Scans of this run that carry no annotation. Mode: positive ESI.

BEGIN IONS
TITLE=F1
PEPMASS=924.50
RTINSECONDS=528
264.9312 75
717.3697 59
904.4730 100
905.4898 58
908.7984 68
909.1429 85
909.4705 80
914.5536 54
914.8966 49
915.2285 84
915.5580 92
915.8951 45
916.5489 43
919.5606 65
END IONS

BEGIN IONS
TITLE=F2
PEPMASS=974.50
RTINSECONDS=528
264.9342 3
789.2674 6
806.2932 8
951.4711 4
952.2528 6
952.5825 6
952.9188 3
959.5734 3
964.4507 6
965.4404 5
971.3754 100
972.3793 55
END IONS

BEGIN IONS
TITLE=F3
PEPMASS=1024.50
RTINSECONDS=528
264.9326 18
989.2642 25
989.4966 33
989.7468 38
990.0049 36
990.2532 31
1009.3296 100
1010.3301 63
1011.3297 49
1012.3270 18
1015.3834 59
1016.3950 39
1018.5861 30
1020.6221 19
END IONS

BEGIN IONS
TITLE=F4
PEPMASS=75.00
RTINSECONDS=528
53.0023 5
53.0384 4
58.0282 3
59.0498 100
60.0482 11
61.0370 18
69.0440 14
70.0666 7
72.0435 5
END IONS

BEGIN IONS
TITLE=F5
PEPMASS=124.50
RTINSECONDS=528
58.0649 54
59.0485 32
59.0712 17
65.0379 17
70.0652 15
72.0799 10
73.0655 14
84.0442 10
114.0648 11
116.0686 12
116.9654 10
118.0861 100
119.0872 11
121.0327 13
END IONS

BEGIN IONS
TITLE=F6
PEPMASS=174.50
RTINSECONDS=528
69.0696 54
73.0636 44
81.0716 44
93.0638 41
103.0494 50
107.0840 46
120.0808 61
135.0458 44
149.0258 100
157.0952 57
162.1123 67
163.0410 67
163.1197 48
170.0978 44
END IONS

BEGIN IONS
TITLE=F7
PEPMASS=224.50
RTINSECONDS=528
77.0393 21
91.0543 25
120.0813 82
129.0715 26
149.0248 100
159.0669 40
165.0536 22
166.0888 20
203.0561 26
205.1581 83
217.1085 27
217.1723 23
219.1755 26
220.1839 32
END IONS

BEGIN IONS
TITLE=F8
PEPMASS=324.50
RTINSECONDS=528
73.0274 14
89.0585 69
120.0798 32
124.0798 11
133.0850 100
177.1108 44
199.1255 16
221.1385 24
248.9589 14
265.1639 12
301.1485 17
313.1506 21
318.1955 64
318.6984 18
END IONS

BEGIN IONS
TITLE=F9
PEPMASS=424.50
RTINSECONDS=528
89.0591 42
133.0860 49
206.0477 100
207.0356 31
211.0042 41
223.0753 64
226.9759 37
232.9853 71
399.2618 45
401.1988 24
413.2476 43
414.2684 55
415.2534 47
421.2444 64
END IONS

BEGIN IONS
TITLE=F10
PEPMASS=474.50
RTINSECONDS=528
89.0608 40
120.0814 32
133.0871 54
166.0883 29
177.1130 30
221.0859 34
248.9615 75
264.9361 100
341.0201 60
429.0897 43
445.1249 55
453.2105 38
457.2700 36
459.2870 58
END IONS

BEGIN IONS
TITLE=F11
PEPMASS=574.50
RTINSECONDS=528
133.0843 23
177.0898 34
264.9305 25
547.3259 51
560.3307 24
561.3608 25
562.3486 23
564.3576 100
565.3575 47
567.2786 25
567.3522 24
569.3110 37
572.3597 40
572.8644 20
END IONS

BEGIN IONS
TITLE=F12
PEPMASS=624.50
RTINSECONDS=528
133.0845 18
177.1042 14
355.0674 19
587.3247 18
591.3538 34
604.3593 29
608.3838 100
609.3839 42
610.1820 23
611.1767 18
612.1827 12
613.3372 35
614.3599 15
619.4780 20
END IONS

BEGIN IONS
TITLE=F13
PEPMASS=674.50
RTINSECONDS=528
89.0588 11
133.0847 35
177.1115 25
221.1377 9
265.1644 8
635.3860 49
636.3882 19
652.4096 100
653.4146 50
654.4158 17
657.3662 44
658.3672 14
669.3093 21
670.3105 8
END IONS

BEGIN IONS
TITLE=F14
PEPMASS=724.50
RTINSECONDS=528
701.3925 27
702.3942 10
713.3331 11
714.3337 4
717.3638 100
718.3698 37
719.3751 24
720.3882 8
END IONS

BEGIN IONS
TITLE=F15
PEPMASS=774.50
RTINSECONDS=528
757.3629 100
758.3676 40
759.3657 19
760.3696 5
761.4745 6
761.8130 5
763.4327 20
764.4427 10
765.4548 6
766.4606 7
769.7238 6
769.9713 10
770.2282 7
770.4754 6
END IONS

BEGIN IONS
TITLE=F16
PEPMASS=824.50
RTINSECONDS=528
794.5007 6
795.0081 6
801.3936 100
802.3965 40
803.4009 17
804.3989 8
804.4927 6
805.4762 6
807.4869 6
808.4916 9
808.8373 7
816.4894 6
819.4365 7
824.4917 13
END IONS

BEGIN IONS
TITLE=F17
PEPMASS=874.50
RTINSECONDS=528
264.9341 65
850.5206 100
851.0328 56
852.5165 51
853.5245 43
856.5170 49
857.5259 46
859.2164 45
863.2041 51
864.4124 49
865.4109 45
871.8738 51
872.5338 99
872.8730 44
END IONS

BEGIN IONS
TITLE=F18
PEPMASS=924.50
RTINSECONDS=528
264.9375 45
701.3912 36
717.3688 51
904.4653 60
905.5637 35
908.8085 67
909.1339 100
909.4698 69
910.5730 32
914.9034 41
915.2286 67
915.5624 44
919.5640 33
920.5616 39
END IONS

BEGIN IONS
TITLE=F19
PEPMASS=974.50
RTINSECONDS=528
264.9297 3
789.2690 5
806.2902 6
807.2952 3
909.1392 4
951.4792 4
951.9207 3
952.2516 5
952.5825 4
954.3540 3
964.4491 7
965.4505 3
971.3762 100
972.3793 55
END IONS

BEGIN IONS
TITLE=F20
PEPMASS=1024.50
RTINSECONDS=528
264.9333 25
989.2490 25
989.4988 33
989.7545 35
989.9939 37
990.2553 18
1009.3284 100
1010.3352 65
1011.3187 45
1015.3892 74
1016.3757 49
1017.3885 22
1018.5991 37
1019.6043 24
END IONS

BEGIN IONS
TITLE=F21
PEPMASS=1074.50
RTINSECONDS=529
1051.4739 27
1052.7681 33
1053.0186 71
1053.2726 100
1053.5210 85
1053.7687 56
1054.0197 33
1063.0123 34
1063.2706 43
1063.5212 45
1063.7739 45
1064.0234 28
1064.2738 19
1070.4465 20
END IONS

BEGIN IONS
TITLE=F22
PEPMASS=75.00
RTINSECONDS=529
51.0213 10
53.0018 6
53.0379 3
58.0653 8
59.0495 100
60.0489 11
60.0788 7
61.0334 12
65.0358 4
69.0450 8
72.0791 5
END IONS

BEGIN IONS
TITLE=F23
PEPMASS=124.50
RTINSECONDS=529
58.0651 62
59.0485 37
59.0703 19
65.0376 15
70.0638 16
72.0803 11
73.0640 20
79.0540 10
84.0433 10
86.0944 12
91.0558 11
118.0866 100
121.0315 10
122.0933 15
END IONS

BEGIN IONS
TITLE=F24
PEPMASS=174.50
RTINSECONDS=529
55.0552 29
103.0434 30
120.0827 34
130.0864 34
133.0662 46
135.0466 69
143.1185 31
149.0253 100
151.0394 27
155.1064 29
157.0960 37
162.1114 91
163.0387 46
170.0997 29
END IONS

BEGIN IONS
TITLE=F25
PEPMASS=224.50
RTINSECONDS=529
77.0398 17
91.0560 28
93.0712 17
120.0819 95
131.0470 27
144.1028 20
149.0242 100
159.0670 28
165.0589 18
188.0746 20
205.1625 87
206.0511 22
219.1743 20
222.1149 17
END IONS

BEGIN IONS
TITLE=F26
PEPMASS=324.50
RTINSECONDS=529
89.0592 82
120.0786 32
124.0793 16
133.0845 100
155.0961 18
177.1111 63
221.1382 27
264.9325 18
265.1661 14
301.1430 13
309.1891 14
313.1521 20
318.1974 75
318.6980 17
END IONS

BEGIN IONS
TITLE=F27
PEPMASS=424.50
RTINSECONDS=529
89.0609 53
133.0881 77
206.0482 61
211.0061 64
223.0763 52
226.9799 45
228.0312 43
232.9871 100
399.2636 52
411.1869 41
413.2477 42
414.2704 45
415.2643 56
421.2419 85
END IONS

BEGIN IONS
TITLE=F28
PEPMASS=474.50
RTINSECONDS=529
89.0604 37
133.0870 56
166.0886 26
221.0853 29
248.9638 79
264.9361 100
341.0216 49
429.0937 34
445.1228 56
446.1237 33
453.2200 25
457.2747 36
459.2834 35
465.7812 25
END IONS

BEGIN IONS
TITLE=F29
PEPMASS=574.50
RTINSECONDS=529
133.0851 19
177.1012 14
264.9337 21
547.3365 32
559.3527 14
560.3235 24
562.3493 23
564.3571 100
565.2551 15
565.3587 28
567.2690 16
569.3084 21
570.3348 12
572.3600 21
END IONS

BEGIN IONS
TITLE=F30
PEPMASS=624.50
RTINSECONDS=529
133.0870 19
177.1152 15
355.0719 19
587.3250 18
591.3616 43
592.3666 14
604.3557 30
605.3540 12
608.3854 100
609.3912 39
610.1827 20
611.1805 16
613.3380 36
619.4886 17
END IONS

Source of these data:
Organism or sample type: Homo sapiens
MS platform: TripleTOF 5600+
Method: SWATH positive mode
Material: serum
Clinical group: NASH without carcinoma
Project: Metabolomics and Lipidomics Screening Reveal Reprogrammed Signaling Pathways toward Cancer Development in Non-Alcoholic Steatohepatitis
